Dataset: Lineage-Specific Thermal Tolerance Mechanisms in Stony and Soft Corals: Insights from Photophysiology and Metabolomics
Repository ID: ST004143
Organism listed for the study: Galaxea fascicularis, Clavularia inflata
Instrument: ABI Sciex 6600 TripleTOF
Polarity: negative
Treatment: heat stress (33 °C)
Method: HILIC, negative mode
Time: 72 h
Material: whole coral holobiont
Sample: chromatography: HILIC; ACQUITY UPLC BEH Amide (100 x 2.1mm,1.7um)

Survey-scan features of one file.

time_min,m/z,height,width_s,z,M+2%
2.70,330.918,2.6e3,11,-,-
2.70,1035.548,2.4e3,3,-,-
2.70,540.364,2.3e3,14,-,-
2.72,830.588,2.7e4,5,1,-
2.73,134.890,1.8e4,10,-,-
2.73,155.911,1.3e4,12,1,78
2.73,198.954,1.2e4,17,-,-
2.73,305.075,9.3e3,3,-,-
2.73,657.137,8.9e3,3,1,76
2.73,353.232,7.5e3,8,-,-
2.73,266.927,7.0e3,3,-,-
2.73,828.573,6.6e3,4,1,-
2.73,523.254,6.2e3,3,1,-
2.73,319.005,4.4e3,20,-,-
2.73,375.156,4.3e3,12,-,-
2.73,312.908,4.0e3,11,-,-
2.73,216.036,4.0e3,12,-,-
2.73,182.932,3.8e3,8,-,-
2.73,300.995,3.7e3,15,-,-
2.73,910.629,3.5e3,3,-,-
2.73,257.927,3.3e3,14,-,-
2.73,283.030,3.2e3,7,-,-
2.73,142.998,3.1e3,19,-,-
2.73,124.991,3.0e3,10,-,-
2.73,302.928,3.0e3,14,-,-
2.73,268.925,3.0e3,3,-,-
2.73,977.515,3.0e3,4,1,61
2.73,607.211,3.0e3,8,-,-
2.73,159.905,2.7e3,10,-,-
2.73,601.264,2.6e3,3,-,-
2.73,1106.559,2.5e3,10,1,-
2.73,975.501,2.5e3,5,-,-
2.73,243.018,2.5e3,16,-,-
2.73,302.997,2.4e3,14,-,-
2.73,276.931,2.4e3,11,-,-
2.73,377.161,2.3e3,8,-,-
2.74,246.137,2.5e4,3,1,34
2.74,300.039,2.3e4,12,1,-
2.74,339.181,1.7e4,16,1,-
2.74,985.513,1.6e4,6,1,-
2.74,984.514,1.4e4,7,-,-
2.74,287.076,9.6e3,12,1,-
2.74,577.241,9.0e3,7,1,-
2.74,579.254,8.4e3,12,-,-
2.74,282.114,7.0e3,3,-,-
2.74,595.248,6.7e3,10,-,-
2.74,264.930,5.7e3,3,-,-
2.74,259.015,5.7e3,14,-,-
2.74,284.111,5.7e3,3,-,-
2.74,369.227,4.9e3,11,-,-
2.74,413.252,4.6e3,12,-,-
2.74,342.069,4.2e3,8,-,-
2.74,406.040,4.0e3,5,-,-
2.74,385.054,4.0e3,9,-,-
2.74,323.053,3.9e3,9,-,-
2.74,197.958,3.7e3,16,-,-
2.74,982.500,3.3e3,11,-,-
2.74,321.170,3.3e3,9,-,-
2.74,1015.504,2.9e3,5,-,-
2.74,347.185,2.8e3,10,-,-
2.74,341.195,2.8e3,10,-,-
2.74,581.258,2.6e3,10,-,-
2.74,492.344,2.5e3,5,-,-
2.75,882.597,1.2e4,4,1,50
2.75,832.600,1.1e4,5,1,13
2.75,266.089,2.5e3,6,-,-
2.76,959.505,2.5e3,11,-,-
2.77,673.167,2.8e4,2,1,65
2.77,613.231,2.2e4,3,1,60
2.77,653.201,2.0e4,4,1,-
2.77,553.517,8.4e3,3,-,-
2.77,467.251,5.7e3,3,-,-
2.77,345.203,5.1e3,3,-,-
2.77,665.182,4.8e3,3,-,-
2.77,590.380,4.6e3,5,-,-
2.77,224.092,3.7e3,4,-,-
2.77,614.358,3.0e3,6,-,-
2.77,767.396,2.3e3,4,-,-
2.78,1149.604,3.5e4,5,1,56
2.78,983.511,2.8e4,7,-,-
2.78,653.203,1.9e4,4,1,-
2.78,452.081,1.1e4,3,-,-
2.78,454.078,1.1e4,3,-,-
2.78,575.251,6.6e3,3,-,-
2.78,694.127,3.8e3,3,-,-
2.78,692.126,3.7e3,3,-,-
2.78,476.277,3.6e3,3,-,-
2.78,705.137,3.3e3,3,-,-
2.78,961.521,3.1e3,7,1,-
2.78,707.139,2.8e3,5,-,-
2.78,328.119,2.8e3,3,-,-
2.79,303.138,1.6e4,3,-,-
2.79,553.266,1.5e4,3,1,-
2.79,669.182,8.2e3,4,1,21
2.79,805.571,3.3e3,7,1,-
2.79,709.137,3.2e3,5,1,68
2.79,1057.509,2.4e3,7,-,-
2.80,393.112,1.6e4,3,-,-
2.80,774.527,5.6e3,4,1,-
2.80,670.418,5.1e3,5,-,-
2.81,702.458,2.0e4,4,1,12
2.81,628.420,1.2e4,3,1,-
2.81,434.302,5.3e3,3,-,-
2.81,562.348,4.7e3,7,1,-
2.81,788.314,4.5e3,4,1,109
2.81,774.334,4.4e3,3,1,-
2.81,736.370,4.3e3,3,-,-
2.81,197.093,4.2e3,3,-,-
2.81,772.337,3.9e3,3,-,-
2.81,359.075,3.2e3,10,-,-
2.83,675.135,1.0e4,3,1,-
2.83,398.196,4.2e3,4,-,-
2.83,359.072,2.8e3,11,-,-
2.83,682.214,2.8e3,3,-,-
2.84,642.390,1.1e4,6,1,38
2.84,236.092,9.9e3,3,-,-
2.84,376.132,3.8e3,3,-,-
2.84,407.989,2.6e3,10,-,-
2.85,698.523,9.1e3,4,1,-
2.85,321.094,4.7e3,3,-,-
2.85,356.982,4.1e3,7,-,-
2.85,409.984,4.0e3,4,-,-
2.85,864.609,3.9e3,3,1,-
2.85,354.985,3.8e3,7,-,-
2.85,195.976,3.8e3,9,-,-
2.85,462.988,3.7e3,4,-,-
2.85,301.983,3.5e3,7,-,-
2.85,838.003,3.2e3,3,-,-
2.85,515.989,3.0e3,8,-,-
2.85,355.984,2.6e3,7,-,-
2.85,517.988,2.4e3,5,-,-
2.85,303.979,2.3e3,18,-,-
2.87,530.205,4.6e3,7,1,91
2.88,639.244,8.8e3,3,-,-
2.88,755.490,6.9e3,3,1,45
2.88,640.257,5.2e3,5,-,-
2.88,657.294,4.9e3,7,-,-
2.88,327.108,4.8e3,10,-,-
2.88,411.237,4.8e3,22,1,-
2.88,492.165,3.8e3,5,1,50
2.88,766.191,3.1e3,5,-,-
2.88,991.509,2.7e3,3,-,-
2.88,764.191,2.7e3,4,-,-
2.90,505.339,2.3e4,4,1,-
2.90,738.425,1.1e4,4,1,56
2.90,601.259,2.8e3,3,-,-
2.90,696.244,2.8e3,4,-,-
2.91,992.561,3.3e4,3,-,-
2.91,993.551,2.3e4,4,-,-
2.91,693.141,1.8e4,5,1,72
2.91,1017.497,1.8e4,4,1,62
2.91,440.180,7.8e3,3,-,-
2.91,1015.498,3.3e3,5,-,-
2.91,712.236,3.2e3,4,-,-
2.91,193.978,2.9e3,22,-,-
2.92,706.234,2.5e4,7,1,-
2.92,654.291,2.3e4,7,1,70
2.92,591.156,1.5e4,6,1,-
2.92,280.039,1.2e4,4,1,-
2.92,716.441,1.1e4,3,1,-
2.92,715.442,7.1e3,5,-,-
2.92,503.324,6.2e3,3,-,-
2.92,181.061,6.0e3,3,-,-
2.92,683.200,4.7e3,3,1,-
2.92,765.431,4.5e3,5,-,-
2.92,710.401,4.0e3,3,-,-
2.92,696.250,3.8e3,5,1,-
2.92,670.268,3.5e3,7,-,-
2.92,225.050,3.4e3,3,-,-
2.92,407.206,3.0e3,14,-,-
2.92,458.195,2.9e3,6,-,-
2.92,323.185,2.9e3,6,-,-
2.92,431.135,2.9e3,5,-,-
2.92,268.059,2.5e3,17,-,-
2.93,708.232,2.9e4,7,1,36
2.93,327.231,2.4e4,3,1,-
2.93,657.138,2.1e4,4,-,-
2.93,658.145,1.7e4,4,-,-
2.93,1108.576,1.7e4,7,-,-
2.93,611.243,1.4e4,8,1,43
2.93,623.351,1.2e4,3,-,-
2.93,755.421,1.1e4,3,-,-
2.93,718.318,9.9e3,4,1,-
2.93,593.236,9.8e3,7,-,-
2.93,641.501,9.7e3,4,-,-
2.93,536.231,9.2e3,6,-,-
2.93,459.265,8.8e3,3,-,-
2.93,457.256,8.2e3,4,-,-
2.93,337.164,7.6e3,5,-,-
2.93,465.213,7.1e3,3,-,-
2.93,365.195,6.4e3,7,-,-
2.93,627.235,6.0e3,4,-,-
2.93,447.260,4.8e3,5,-,-
2.93,672.265,4.0e3,6,-,-
2.93,676.143,3.8e3,3,-,-
2.93,196.061,3.4e3,8,-,-
2.93,342.239,3.2e3,4,-,-
2.93,401.121,3.2e3,7,-,-
2.93,253.108,3.1e3,5,-,-
2.93,1088.502,2.9e3,4,1,-
2.93,997.642,2.9e3,8,-,-
2.93,612.326,2.8e3,3,-,-
2.93,399.199,2.4e3,12,-,-
2.94,594.436,3.1e4,4,1,-
2.94,501.282,2.7e4,4,1,-
2.94,347.124,5.9e3,4,-,-
2.94,552.306,5.6e3,4,-,-
2.94,658.285,5.1e3,6,-,-
2.94,297.144,5.0e3,3,-,-
2.94,1195.677,4.4e3,4,-,-
2.94,618.378,4.2e3,4,-,-
2.94,184.987,3.8e3,3,-,-
2.94,1193.671,3.8e3,4,-,-
2.94,626.347,3.2e3,7,-,-
2.94,834.372,2.9e3,4,-,-
2.94,624.362,2.7e3,5,-,-
2.95,477.309,3.3e4,4,1,-
2.95,632.311,3.1e4,4,1,91
2.95,359.127,2.1e4,3,-,-
2.95,475.255,1.6e4,3,-,-
2.95,429.089,7.3e3,3,-,-
2.95,636.308,6.7e3,4,-,-
2.95,626.340,3.2e3,4,-,-
2.95,461.274,3.2e3,4,-,-
2.95,157.036,3.1e3,4,-,-
2.96,1023.666,7.3e3,2,1,-
2.97,492.342,3.3e4,5,1,-
2.97,266.102,2.7e4,3,-,-
2.97,341.064,2.3e4,8,1,39
2.97,669.496,2.3e4,6,1,-
2.97,374.173,1.3e4,2,-,-
2.97,755.411,7.9e3,4,-,-
2.97,993.529,7.4e3,3,-,-
2.97,582.327,5.7e3,3,-,-
2.97,535.287,5.7e3,2,-,-
2.97,305.086,5.3e3,7,-,-
2.97,833.370,5.2e3,3,-,-
2.97,580.310,5.2e3,9,-,-
2.97,399.099,4.9e3,6,-,-
2.97,427.290,4.5e3,6,-,-
2.97,998.652,3.7e3,5,-,-
2.97,995.532,2.8e3,6,-,-
2.98,520.326,3.4e4,4,1,-
2.98,751.419,3.4e4,3,1,97
2.98,957.476,1.7e4,4,1,39
2.98,376.186,1.6e4,4,-,-
2.98,1109.578,1.4e4,7,1,22
2.98,594.362,1.4e4,4,1,-
2.98,767.396,9.5e3,4,-,-
2.98,999.660,7.2e3,4,-,-
2.98,769.393,6.6e3,4,-,-
2.98,502.371,6.5e3,2,-,-
2.98,1180.758,6.2e3,5,1,-
2.98,550.346,5.7e3,3,-,-
2.98,869.551,4.6e3,5,-,-
2.98,457.301,4.6e3,6,-,-
2.98,491.245,4.3e3,3,-,-
2.98,363.178,3.5e3,9,-,-
2.98,666.241,2.9e3,5,-,-
2.99,941.610,1.3e4,4,1,-
2.99,1122.819,7.1e3,4,-,-
2.99,576.282,6.8e3,4,-,-
2.99,614.393,5.9e3,4,-,-
2.99,939.592,3.5e3,3,1,-
2.99,1055.732,2.9e3,3,-,-
3.00,243.170,2.4e4,3,-,-
3.00,361.177,1.5e4,4,-,-
3.00,1025.519,1.4e4,5,1,52
3.00,871.570,1.0e4,3,1,-
3.00,562.234,9.3e3,5,1,-
3.00,385.221,7.4e3,8,-,-
3.00,182.045,7.2e3,3,-,-
3.00,643.481,5.6e3,5,-,-
3.00,629.466,5.0e3,5,-,-
3.00,1003.544,4.4e3,3,-,-
3.00,1023.506,4.1e3,3,-,-
3.00,538.248,4.0e3,5,-,-
3.00,406.195,3.9e3,3,-,-
3.00,943.634,3.8e3,3,-,-
3.00,907.535,3.7e3,3,1,-
3.00,433.243,3.3e3,8,-,-
3.00,969.513,2.8e3,6,-,-
3.00,612.375,2.5e3,3,-,-
3.01,574.210,2.0e4,5,1,58
3.01,522.268,1.9e4,6,1,43
3.01,258.061,1.6e4,3,-,-
3.01,462.839,1.3e4,5,1,-
3.01,554.296,1.2e4,3,1,-
3.01,928.617,1.2e4,4,-,-
3.01,214.071,1.2e4,3,-,-
3.01,959.548,1.2e4,4,1,-
3.01,843.537,1.1e4,3,1,-
3.01,138.056,1.1e4,3,-,-
3.01,987.576,1.1e4,5,1,62
3.01,1007.497,6.3e3,3,-,-
3.01,1009.499,5.7e3,4,1,-
3.01,602.376,2.8e3,3,-,-
3.01,142.973,2.4e3,7,-,-
3.02,987.675,2.1e4,3,1,-
3.02,885.547,1.8e4,4,1,-
3.02,883.530,8.3e3,4,1,-
3.02,881.512,8.2e3,3,-,-
3.02,354.165,7.9e3,3,-,-
3.02,195.976,5.2e3,4,-,-
3.02,985.564,4.5e3,4,-,-
3.02,526.289,4.3e3,6,1,-
3.02,301.982,3.9e3,5,-,-
3.02,354.984,3.8e3,5,-,-
3.02,409.986,3.2e3,4,-,-
3.02,962.548,2.8e3,4,-,-
3.02,140.975,2.6e3,3,-,-
3.03,899.585,2.2e4,3,1,-
3.03,552.293,1.4e4,6,-,-
3.03,556.218,1.3e4,6,1,-
3.03,536.368,8.8e3,3,-,-
3.03,985.663,8.5e3,3,1,-
3.03,512.200,7.2e3,3,-,-
3.03,851.380,7.0e3,5,-,-
3.03,772.308,6.1e3,7,1,41
3.03,572.198,5.9e3,4,-,-
3.03,610.403,5.5e3,2,-,-
3.03,857.514,5.4e3,3,1,-
3.03,460.829,5.1e3,4,-,-
3.03,354.202,4.6e3,2,-,-
3.03,862.559,3.3e3,3,-,-
3.03,342.202,3.1e3,3,-,-
3.03,958.530,3.1e3,3,-,-
3.03,945.560,3.0e3,4,-,-
3.03,866.589,2.9e3,4,-,-
3.04,369.227,2.1e4,4,1,-
3.04,577.298,1.7e4,2,-,-
3.04,474.341,1.6e4,4,-,-
3.04,603.302,1.6e4,4,-,-
3.04,824.579,1.0e4,6,1,-
3.04,927.560,1.0e4,3,1,-
3.04,460.279,8.8e3,4,1,-
3.04,494.311,6.3e3,5,-,-
3.04,508.239,4.1e3,3,-,-
3.04,853.382,3.8e3,3,-,-
3.04,585.346,3.6e3,11,-,-
3.04,313.137,2.9e3,4,-,-
3.04,356.981,2.9e3,6,-,-
3.05,836.541,1.5e4,6,1,-
3.05,534.201,1.0e4,4,-,-
3.05,522.319,1.0e4,2,-,-
3.05,550.266,8.8e3,3,1,-
3.05,277.119,6.5e3,3,-,-
3.05,405.202,5.3e3,4,-,-
3.05,498.259,5.2e3,5,-,-
3.05,822.562,3.9e3,6,-,-
3.05,310.104,3.6e3,3,-,-
3.06,494.239,3.0e4,4,1,37
3.06,759.325,2.7e4,2,-,-
3.06,546.181,2.6e4,4,1,70
3.06,434.897,2.2e4,4,1,-
3.06,931.518,1.9e4,3,1,55
3.06,293.113,1.3e4,2,-,-
3.06,991.469,9.7e3,3,1,-
3.06,454.163,8.7e3,4,-,-
3.06,707.291,7.0e3,4,-,-
3.06,391.154,5.0e3,4,-,-
3.06,1055.563,3.7e3,2,-,-
3.06,550.174,3.1e3,4,-,-
3.07,355.175,3.4e4,4,1,-
3.07,200.038,2.3e4,3,-,-
3.07,353.116,1.5e4,3,-,-
3.07,359.128,1.5e4,5,-,-
3.07,181.051,1.0e4,2,-,-
3.07,445.209,1.0e4,3,-,-
3.07,652.253,9.4e3,4,1,-
3.07,457.265,8.3e3,8,-,-
3.07,175.025,8.1e3,2,-,-
3.07,269.101,5.8e3,2,-,-
3.07,957.626,5.8e3,5,-,-
3.07,989.468,5.7e3,4,1,-
3.07,373.112,5.4e3,3,-,-
3.07,223.072,4.0e3,3,-,-
3.07,796.541,3.3e3,4,-,-
3.07,556.555,3.2e3,4,-,-
3.07,453.270,3.1e3,6,-,-
3.08,300.039,3.3e4,3,-,-
3.08,931.612,2.8e4,4,1,-
3.08,361.175,2.8e4,3,-,-
3.08,317.032,2.4e4,3,-,-
3.08,246.138,2.3e4,3,-,-
3.08,945.663,1.9e4,4,1,-
3.08,654.251,1.6e4,4,1,-
3.08,434.265,1.1e4,4,-,-
3.08,668.232,1.1e4,4,-,-
3.08,430.163,1.0e4,4,1,-
3.08,314.091,9.5e3,2,-,-
3.08,302.151,9.1e3,2,-,-
3.08,616.286,7.9e3,3,1,69
3.08,609.229,7.8e3,4,-,-
3.08,360.156,6.9e3,4,-,-
3.08,917.610,6.4e3,3,-,-
3.08,270.063,6.1e3,3,-,-
3.08,248.135,5.6e3,2,-,-
3.08,481.183,5.5e3,3,-,-
3.08,167.021,5.1e3,2,-,-
